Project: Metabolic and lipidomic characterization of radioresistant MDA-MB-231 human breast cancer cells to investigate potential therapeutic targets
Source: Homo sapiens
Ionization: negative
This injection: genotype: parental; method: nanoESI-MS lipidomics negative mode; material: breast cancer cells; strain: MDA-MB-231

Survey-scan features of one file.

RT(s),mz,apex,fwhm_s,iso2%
38,596.3,5.6e3,8,-
38,758.4,4.4e3,1,-
38,1059.6,2.5e3,7,-
38,745.6,2.5e3,4,-
38,567.3,3.9e3,2,-
38,576.2,3.1e3,1,-
38,512.2,2.9e3,7,-
38,792.5,2.7e3,5,-
38,1013.7,2.5e3,3,-
38,534.3,6.4e3,4,-
38,883.5,2.8e3,4,-
38,539.3,5.6e3,2,-
38,886.7,5.1e3,1,-
38,719.6,4.0e3,5,-
38,552.2,2.8e3,5,-
38,608.2,5.6e3,6,-
38,580.1,3.9e3,5,-
38,816.4,3.1e3,4,-
38,1064.6,2.9e3,9,-
38,507.2,2.5e3,10,-
39,578.1,4.7e3,7,-
39,750.6,2.7e3,3,-
39,612.9,4.9e3,10,-
39,595.5,4.0e3,1,-
39,1040.9,3.6e3,4,-
39,812.4,3.4e3,11,-
39,618.1,3.0e3,8,-
39,1013.4,2.6e3,6,-
39,887.7,6.6e3,2,-
39,607.0,5.4e3,9,-
39,1039.4,2.6e3,17,-
39,986.4,2.5e3,2,-
39,560.3,4.9e3,5,-
39,567.1,4.7e3,7,-
39,1040.6,4.1e3,12,-
39,718.7,3.3e3,1,-
39,623.9,2.5e3,4,-
39,568.3,4.8e3,1,-
39,820.5,2.5e3,9,-
39,749.6,2.4e3,5,-
39,863.6,6.3e3,4,-
39,1067.9,3.6e3,2,-
39,1064.3,2.9e3,3,-
39,568.1,5.6e3,5,-
39,784.7,2.8e3,2,-
39,804.4,2.8e3,7,-
39,619.1,2.4e3,6,-
39,811.5,2.4e3,2,-
39,594.8,5.0e3,2,-
40,886.6,6.2e3,3,-
40,558.4,5.5e3,5,-
40,774.5,3.7e3,9,-
40,819.4,3.6e3,6,-
40,552.2,3.5e3,7,-
40,1066.0,3.3e3,3,-
40,764.4,2.4e3,6,-
40,747.7,5.5e3,1,-
40,805.5,3.5e3,12,-
40,1066.5,3.5e3,8,-
40,550.6,2.8e3,2,-
40,1065.0,2.7e3,9,-
40,805.1,2.7e3,3,-
40,808.9,5.7e3,6,-
40,539.3,5.6e3,1,-
40,595.8,4.0e3,3,-
40,550.0,3.7e3,7,-
40,757.7,3.6e3,1,-
40,613.5,3.5e3,4,-
40,759.0,3.4e3,2,-
40,569.2,3.2e3,5,-
40,1040.3,3.0e3,6,-
40,766.6,2.5e3,8,-
40,537.9,5.8e3,6,-
40,610.0,5.5e3,3,-
40,818.5,5.2e3,2,-
40,833.5,3.6e3,11,-
40,1068.7,3.5e3,4,-
40,775.6,3.4e3,5,-
40,508.5,2.4e3,1,-
40,807.5,5.9e3,2,-
40,533.3,3.4e3,12,-
40,832.6,2.8e3,12,-
40,539.0,6.5e3,4,-
40,538.7,4.3e3,2,-
40,640.4,2.7e3,7,-
40,595.1,5.6e3,21,-
40,568.2,5.3e3,1,-
40,790.7,3.8e3,2,-
40,617.0,3.7e3,9,-
40,557.2,5.2e3,8,-
40,582.3,4.7e3,1,-
40,718.6,4.7e3,7,-
40,757.8,4.4e3,1,-
40,835.0,2.6e3,3,-
41,759.3,4.8e3,10,-
41,615.7,4.6e3,2,-
41,820.5,2.9e3,8,-
41,1038.9,2.9e3,3,-
41,836.4,4.4e3,5,-
41,888.6,4.1e3,4,-
41,831.5,3.6e3,7,-
41,579.2,2.9e3,9,-
41,789.5,6.1e3,5,-
41,863.6,5.9e3,3,-
41,785.0,5.1e3,3,-
41,540.2,4.2e3,4,-
41,810.2,4.0e3,15,-
41,569.1,3.9e3,4,-
41,1067.7,3.4e3,13,-
41,1065.8,3.2e3,15,-
41,593.5,3.1e3,1,-
41,844.2,2.6e3,2,-
41,758.1,5.4e3,11,-
41,887.3,5.3e3,1,-
41,567.2,5.0e3,3,-
41,606.9,4.9e3,15,-
41,631.4,3.1e3,6,-
41,640.0,3.0e3,10,-
41,1014.5,2.9e3,8,-
41,846.5,2.6e3,9,-
41,607.8,4.7e3,8,-
41,577.9,4.3e3,3,-
41,792.4,3.1e3,8,-
41,774.7,2.4e3,2,-
41,818.4,6.1e3,6,-
41,835.7,4.7e3,1,-
41,784.0,4.5e3,11,-
41,597.2,3.8e3,12,-
41,790.4,5.9e3,9,-
41,596.3,5.7e3,6,-
41,582.5,5.6e3,7,-
41,616.1,5.5e3,7,-
41,861.6,4.1e3,5,-
41,746.6,2.9e3,8,-
41,623.3,2.4e3,12,-
41,833.5,3.7e3,11,-
41,597.8,2.8e3,17,-
41,508.1,2.5e3,12,-
42,790.5,6.0e3,8,-
42,722.6,3.9e3,4,-
42,630.8,3.9e3,10,-
42,883.6,3.3e3,5,-
42,618.3,3.0e3,4,-
42,831.9,2.8e3,6,-
42,889.8,2.6e3,1,-
42,536.4,6.5e3,1,-
42,592.1,4.5e3,2,-
42,606.4,3.9e3,3,-
42,635.2,2.5e3,12,-
42,1061.7,2.4e3,11,-
42,761.1,6.0e3,4,-
42,718.6,4.9e3,4,-
42,750.6,3.0e3,4,-
42,758.9,4.8e3,9,-
42,613.0,4.1e3,7,-
42,508.5,3.5e3,3,-
42,864.4,2.9e3,3,-
42,624.1,2.6e3,11,-
42,758.1,5.8e3,4,-
42,761.6,5.1e3,4,-
42,559.8,4.7e3,12,-
42,861.8,3.7e3,1,-
42,776.7,3.6e3,4,-
42,626.2,2.6e3,4,-
42,804.6,2.5e3,7,-
42,838.5,2.4e3,4,-
42,598.2,3.1e3,12,-
42,549.1,3.0e3,6,-
42,832.8,3.0e3,4,-
42,1064.2,2.6e3,4,-
42,616.6,2.5e3,1,-
42,911.5,2.4e3,5,-
42,609.9,6.1e3,9,-
42,863.6,5.6e3,2,-
42,534.0,4.7e3,4,-
42,510.9,4.4e3,2,-
42,599.9,3.2e3,20,-
42,512.0,2.9e3,14,-
42,750.5,2.8e3,3,-
42,831.2,2.5e3,5,-
42,773.6,2.5e3,8,-
42,614.8,2.4e3,6,-
42,588.9,4.5e3,12,-
42,534.2,4.2e3,4,-
42,836.5,4.1e3,7,-
42,567.5,3.2e3,3,-
42,816.4,3.2e3,8,-
42,1014.5,2.8e3,1,-
42,722.6,2.6e3,2,-
42,637.1,2.5e3,6,-
43,759.7,6.1e3,1,-
43,808.5,5.8e3,17,-
43,552.1,2.8e3,5,-
43,791.4,2.6e3,6,-
43,1064.7,3.3e3,9,-
43,592.8,3.0e3,5,-
43,845.5,2.4e3,9,-
43,539.0,6.4e3,7,-
43,568.3,4.6e3,3,-
43,783.7,3.7e3,4,-
43,757.7,3.7e3,3,-
43,591.1,3.4e3,6,-
43,624.0,2.5e3,9,-
43,539.3,6.3e3,3,-
43,807.2,6.3e3,6,-
43,608.7,6.1e3,2,-
43,886.6,5.9e3,4,-
43,835.6,5.8e3,8,-
43,610.2,5.4e3,1,-
43,819.5,4.1e3,8,-
43,1086.7,2.6e3,2,-
43,1096.7,2.4e3,3,-
43,761.5,5.3e3,3,-
43,861.6,4.5e3,6,-
43,582.1,4.5e3,6,-
43,540.1,3.7e3,5,-
43,580.1,3.5e3,6,-
43,889.6,3.5e3,7,-
43,556.3,3.1e3,3,-
43,842.4,2.7e3,7,-
43,608.0,5.9e3,6,-
43,721.6,2.7e3,8,-
43,581.7,2.6e3,2,-
43,557.1,4.9e3,8,-
43,785.0,4.8e3,3,-
43,1041.7,3.4e3,8,-
43,792.6,3.2e3,3,-
43,630.9,3.0e3,6,-
43,552.3,2.7e3,1,-
44,597.2,3.9e3,12,-
44,746.5,3.1e3,4,-
44,722.5,3.0e3,6,-
44,716.6,2.5e3,3,-
44,484.1,2.5e3,7,-
44,511.1,6.4e3,10,-
44,556.7,4.2e3,5,-
44,1066.7,3.9e3,12,-
44,805.7,3.3e3,9,-
44,809.9,3.1e3,1,-
44,557.5,3.0e3,3,-
44,745.6,2.7e3,5,-
44,1062.5,2.6e3,15,-
44,773.6,2.6e3,8,-
44,1034.4,2.5e3,7,-
44,890.6,2.4e3,5,-
44,599.1,2.4e3,8,-
44,538.1,6.4e3,5,-
44,595.7,3.8e3,2,-
44,632.4,3.5e3,14,-
44,533.7,2.6e3,4,-
44,611.9,4.5e3,6,-
44,510.4,3.6e3,2,-
44,833.8,3.5e3,4,-
44,600.1,3.4e3,12,-
44,1034.7,3.0e3,1,-
44,837.5,2.8e3,9,-
44,1037.5,2.7e3,3,-
44,812.0,2.4e3,7,-
44,818.4,6.1e3,8,-
44,758.1,5.1e3,2,-
44,558.0,4.3e3,7,-
44,614.0,3.9e3,10,-
44,576.0,3.5e3,9,-
44,1041.5,3.3e3,24,-
44,621.1,2.8e3,8,-
44,838.5,2.8e3,3,-
44,857.5,2.7e3,7,-
44,810.9,2.5e3,3,-
44,608.9,6.8e3,12,-
44,508.9,6.7e3,3,-
44,606.7,5.6e3,3,-
44,507.1,3.5e3,7,-
44,844.4,3.5e3,4,-
44,507.1,3.4e3,6,-
44,577.1,2.9e3,13,-
44,778.6,2.7e3,1,-
44,1012.5,2.6e3,9,-
44,1063.9,2.5e3,7,-
44,913.6,2.4e3,1,-
44,789.5,6.0e3,5,-
44,611.2,5.6e3,1,-
44,508.6,5.0e3,2,-
44,864.7,4.2e3,5,-
44,594.9,3.9e3,2,-
44,774.5,3.7e3,3,-
44,775.5,3.5e3,5,-
44,820.5,3.1e3,9,-
44,837.4,2.9e3,2,-
44,809.3,4.3e3,13,-
44,550.0,3.9e3,8,-
44,719.6,3.5e3,8,-
44,806.4,3.2e3,1,-
44,777.5,2.8e3,7,-
44,605.9,2.7e3,5,-
45,593.8,6.3e3,2,-
45,748.7,5.2e3,2,-
45,567.4,4.5e3,2,-
45,776.5,2.8e3,6,-
45,608.7,6.5e3,1,-
45,616.0,6.3e3,5,-
45,511.2,6.2e3,3,-
45,835.6,5.8e3,5,-
45,540.2,4.6e3,3,-
45,592.4,3.9e3,3,-
45,619.2,2.7e3,10,-
45,813.9,2.6e3,5,-
45,716.6,4.2e3,3,-
45,601.0,2.8e3,6,-
45,593.4,2.8e3,3,-
45,1041.2,2.8e3,13,-
45,791.5,2.6e3,6,-
45,811.6,2.4e3,2,-
45,595.8,4.5e3,6,-
45,579.3,2.8e3,6,-
45,861.2,2.8e3,1,-
45,749.6,2.7e3,6,-
45,581.6,2.5e3,1,-
45,806.7,4.6e3,12,-
45,618.2,3.4e3,11,-
45,873.6,2.6e3,4,-
45,812.5,2.5e3,8,-
45,861.6,3.5e3,3,-
45,831.5,3.5e3,11,-
45,1014.5,2.8e3,2,-
45,863.6,6.2e3,5,-
45,568.4,3.7e3,1,-
45,889.6,3.1e3,6,-
45,552.0,2.9e3,6,-
46,789.5,6.4e3,4,-
46,590.1,4.2e3,11,-
46,819.5,3.6e3,6,-
46,1067.9,3.3e3,8,-
46,844.5,2.9e3,6,-
46,721.6,2.7e3,6,-
46,718.6,6.3e3,4,-
46,612.3,5.0e3,4,-
46,578.1,4.9e3,7,-
46,580.4,4.1e3,12,-
46,593.2,3.8e3,14,-
46,809.9,3.6e3,2,-
46,886.3,3.2e3,2,-
46,750.6,3.1e3,4,-
46,590.6,2.8e3,7,-
46,773.6,2.8e3,4,-
46,792.6,2.7e3,1,-
46,1087.9,2.4e3,5,-
46,807.4,6.5e3,10,-
46,580.6,3.2e3,5,-
46,1036.6,2.9e3,6,-
46,634.4,2.6e3,1,-
46,884.5,2.4e3,6,-
46,589.4,3.6e3,2,-
46,551.0,3.2e3,8,-
46,806.2,2.9e3,2,-
46,631.1,2.8e3,3,-
46,1064.6,2.7e3,5,-
46,548.8,2.6e3,3,-
46,862.6,2.5e3,3,-
46,789.1,5.0e3,3,-
46,776.6,4.6e3,3,-
46,581.1,3.3e3,13,-
46,749.8,2.6e3,1,-
46,830.7,2.5e3,6,-
46,633.9,2.4e3,1,-
46,757.8,4.6e3,6,-
46,577.7,3.5e3,2,-
46,591.2,3.3e3,6,-
46,1014.6,2.9e3,7,-
46,640.0,2.7e3,8,-
46,578.9,2.5e3,2,-
46,784.3,4.2e3,2,-
46,774.5,3.7e3,5,-
46,1039.5,3.4e3,3,-
46,750.8,3.2e3,1,-
46,804.4,2.7e3,8,-
46,1062.5,2.6e3,4,-
46,1086.8,2.6e3,17,-
46,568.1,6.2e3,11,-
46,863.7,6.2e3,8,-
46,836.6,4.5e3,5,-
46,589.2,4.3e3,9,-
46,1038.9,3.6e3,1,-
46,810.8,3.4e3,1,-
47,596.4,5.0e3,1,-
47,886.7,4.7e3,1,-
47,614.1,4.5e3,8,-
47,888.6,4.2e3,4,-
47,833.5,4.0e3,16,-
47,805.9,3.8e3,13,-
47,775.7,3.2e3,7,-
47,581.6,2.9e3,7,-
47,1063.3,2.6e3,14,-
47,761.4,6.6e3,3,-
47,812.4,3.1e3,4,-
47,1066.3,2.9e3,1,-
47,745.6,2.6e3,6,-
47,748.6,6.0e3,7,-
47,758.5,4.1e3,4,-
47,540.1,3.7e3,6,-
47,556.6,3.5e3,1,-
